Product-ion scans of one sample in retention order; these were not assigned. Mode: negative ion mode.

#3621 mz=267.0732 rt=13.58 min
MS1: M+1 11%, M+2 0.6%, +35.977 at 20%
135.031  100
267.073  25

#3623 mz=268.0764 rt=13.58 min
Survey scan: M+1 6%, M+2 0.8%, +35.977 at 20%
135.031  100
136.029  25
136.035  100
268.077  48

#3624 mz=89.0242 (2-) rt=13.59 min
71.014  3
87.008  2
89.024  100
91.633  1

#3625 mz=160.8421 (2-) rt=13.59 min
160.842  100

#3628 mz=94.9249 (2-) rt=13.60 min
76.970  3
77.319  1
79.957  44
91.631  1
94.925  100

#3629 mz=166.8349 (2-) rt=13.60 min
148.973  10
166.836  100

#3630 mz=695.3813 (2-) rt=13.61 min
100.041  9
101.024  34
112.040  13
113.024  16
142.051  15
143.035  12
146.679  8
170.045  9
172.642  9
180.059  10
262.168  8
265.222  8
290.088  100
291.091  17
334.529  9
352.327  8
456.966  11
500.772  9
598.391  10
1079.280  11
1145.290  11
1363.472  9

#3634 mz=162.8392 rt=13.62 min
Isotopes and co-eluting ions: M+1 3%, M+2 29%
119.050  1
162.839  100

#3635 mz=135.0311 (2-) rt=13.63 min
92.025  19
108.020  7
126.031  5
135.031  100

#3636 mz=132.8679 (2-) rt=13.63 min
132.868  100
132.900  1

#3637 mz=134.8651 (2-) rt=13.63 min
92.025  8
108.020  3
126.031  2
134.865  100

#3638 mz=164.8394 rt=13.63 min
164.837  100

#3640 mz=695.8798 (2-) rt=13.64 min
100.041  11
101.024  15
106.105  6
179.411  6
241.354  8
290.088  100
291.092  27
359.376  8
452.681  8
506.586  8
747.159  8
996.591  8

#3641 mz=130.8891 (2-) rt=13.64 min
69.034  1
78.245  1
87.045  14
89.044  1
91.669  1
106.138  1
113.025  1
129.084  1
130.889  100
145.057  1

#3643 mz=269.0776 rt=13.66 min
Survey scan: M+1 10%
135.031  100
136.028  8
136.035  32
137.031  4
137.036  14
269.078  38

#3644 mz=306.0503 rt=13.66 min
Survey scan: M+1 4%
51.029  1
55.968  1
94.026  1
112.125  1
135.031  39
136.029  6
136.035  38
143.046  2
196.808  1
268.077  100
270.081  2

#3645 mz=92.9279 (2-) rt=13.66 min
92.928  100
93.034  10

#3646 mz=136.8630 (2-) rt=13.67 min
93.035  2
136.863  100

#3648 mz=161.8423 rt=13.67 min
90.993  1
119.036  2
142.174  1
161.842  100

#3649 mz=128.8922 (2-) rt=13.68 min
57.034  1
59.013  2
85.029  5
85.066  1
111.045  1
114.876  1
128.892  100

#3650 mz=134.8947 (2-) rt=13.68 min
92.025  21
108.020  6
126.031  6
134.895  100

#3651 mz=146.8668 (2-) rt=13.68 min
50.524  1
53.221  1
62.194  1
66.725  1
71.226  1
75.613  1
88.807  1
90.240  1
93.363  1
106.669  1
124.649  1
127.396  1
144.016  1
146.867  100
156.599  1

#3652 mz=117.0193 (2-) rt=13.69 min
59.013  2
73.029  100
99.009  11
99.926  2
117.019  28

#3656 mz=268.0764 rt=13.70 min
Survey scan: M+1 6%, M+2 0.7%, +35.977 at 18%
135.031  100
136.029  25
136.035  95
268.077  49

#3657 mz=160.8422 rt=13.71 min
160.842  100

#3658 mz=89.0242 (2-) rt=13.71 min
71.013  2
87.009  2
89.024  100

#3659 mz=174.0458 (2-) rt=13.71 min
50.975  60
54.011  52
65.315  65
68.696  61
75.489  62
91.632  100
91.634  66
99.917  70
117.231  80
136.863  99
188.117  78

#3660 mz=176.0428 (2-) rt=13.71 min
51.980  79
59.660  69
63.422  68
65.642  74
66.023  77
66.214  87
66.694  69
68.811  80
73.103  73
73.367  82
75.527  78
80.783  100
84.819  79
87.690  77
91.322  99
94.164  80
101.514  95
113.154  88
120.464  81
129.324  82
147.359  80
168.167  89

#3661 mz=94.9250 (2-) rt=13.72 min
51.282  1
52.205  1
54.677  1
56.696  1
57.069  1
64.897  1
67.655  1
76.970  1
78.897  1
79.957  19
87.536  1
91.631  1
91.634  6
92.180  1
94.925  100

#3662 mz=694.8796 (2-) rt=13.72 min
100.040  25
101.024  22
113.024  20
113.337  14
142.051  16
154.052  20
189.653  15
203.705  15
250.954  14
274.004  15
290.088  100
508.644  16
569.337  17
611.243  15
614.277  13
628.693  14
733.605  17
751.977  13
766.199  18
769.375  15
924.486  16
1125.679  17

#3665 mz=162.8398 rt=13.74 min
162.839  100

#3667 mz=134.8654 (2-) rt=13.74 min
92.025  1
134.865  100

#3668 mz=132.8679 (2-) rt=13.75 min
132.868  100

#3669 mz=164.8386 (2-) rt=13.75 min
164.838  100

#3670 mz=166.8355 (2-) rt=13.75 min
148.973  8
166.836  100

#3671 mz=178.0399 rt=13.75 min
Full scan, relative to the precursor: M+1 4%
68.002  39
121.044  42
127.085  44
134.033  53
141.936  49
158.172  42
178.037  100

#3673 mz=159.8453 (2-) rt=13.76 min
61.988  2
117.929  1
159.845  100

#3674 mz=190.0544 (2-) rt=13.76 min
59.558  51
61.237  56
61.727  54
63.669  52
65.541  62
69.812  55
71.628  51
84.800  53
89.078  60
94.935  69
107.586  63
114.009  63
118.281  63
123.628  61
137.705  66
147.031  100
174.496  61
186.531  72

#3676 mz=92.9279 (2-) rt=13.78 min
66.472  1
80.539  1
92.928  100

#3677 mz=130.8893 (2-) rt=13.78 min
69.034  1
87.045  8
113.024  1
130.889  100

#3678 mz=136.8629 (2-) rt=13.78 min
93.035  2
136.863  100

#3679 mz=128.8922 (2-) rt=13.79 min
59.013  1
85.029  3
85.066  1
91.634  1
111.045  1
128.892  100

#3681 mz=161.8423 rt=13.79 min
119.036  1
161.842  100

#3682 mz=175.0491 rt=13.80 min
59.938  100
79.114  91
154.947  97
158.908  98

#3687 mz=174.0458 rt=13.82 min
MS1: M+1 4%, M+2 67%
57.988  63
75.760  62
83.634  77
95.779  80
116.683  74
127.221  100
153.294  76

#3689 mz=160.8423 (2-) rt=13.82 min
160.842  100

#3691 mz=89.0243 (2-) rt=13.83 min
71.013  3
87.009  2
89.024  100

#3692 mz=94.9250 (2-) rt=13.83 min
51.627  1
53.492  1
56.047  1
56.965  1
70.283  1
76.864  1
76.970  3
79.957  7
91.633  3
94.925  100

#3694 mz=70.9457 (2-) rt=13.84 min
53.887  36
56.635  41
62.831  38
65.110  38
65.652  35
70.946  100

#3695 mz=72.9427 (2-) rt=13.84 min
54.299  100
69.854  79
84.727  88
87.049  85

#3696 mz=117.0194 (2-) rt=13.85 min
59.013  3
73.029  100
99.009  10
117.019  29

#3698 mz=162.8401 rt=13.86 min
162.839  100

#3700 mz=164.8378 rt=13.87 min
164.838  100

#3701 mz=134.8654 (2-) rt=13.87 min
134.865  100
134.895  9
135.031  1

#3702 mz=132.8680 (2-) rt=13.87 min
132.868  100
132.886  13

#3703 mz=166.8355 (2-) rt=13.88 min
148.973  4
166.836  100

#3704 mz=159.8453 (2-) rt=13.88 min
159.845  100
159.906  1
160.842  10

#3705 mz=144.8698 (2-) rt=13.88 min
59.013  1
72.943  4
74.940  3
83.050  4
99.045  1
99.082  1
101.061  5
101.647  1
144.870  100

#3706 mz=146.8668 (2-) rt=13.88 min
146.867  100

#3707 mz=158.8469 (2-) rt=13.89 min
59.013  1
81.866  1
92.604  1
94.599  1
97.066  7
108.159  1
114.949  1
115.077  3
116.929  2
129.683  1
141.055  1
158.847  100

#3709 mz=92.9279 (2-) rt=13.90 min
92.928  100
93.035  7

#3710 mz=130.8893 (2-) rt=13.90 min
87.045  7
113.024  1
130.889  100

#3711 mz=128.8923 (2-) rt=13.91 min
59.013  1
85.029  2
128.892  100

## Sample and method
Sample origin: Mus musculus
MS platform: Thermo Exactive Plus Orbitrap
Preparation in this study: BMDMs stimulated 9 h, harvested in cold saline; three-phase chloroform/methanol/water extraction, aqueous phase dried; HILIC amide column, Q Exactive Orbitrap, positive and negative mode, data-dependent MS2.
Genotype: wild type
Treatment: cystine starvation
Material: bone marrow-derived macrophages
Method: HILIC, negative mode
Time: 9 h
Title: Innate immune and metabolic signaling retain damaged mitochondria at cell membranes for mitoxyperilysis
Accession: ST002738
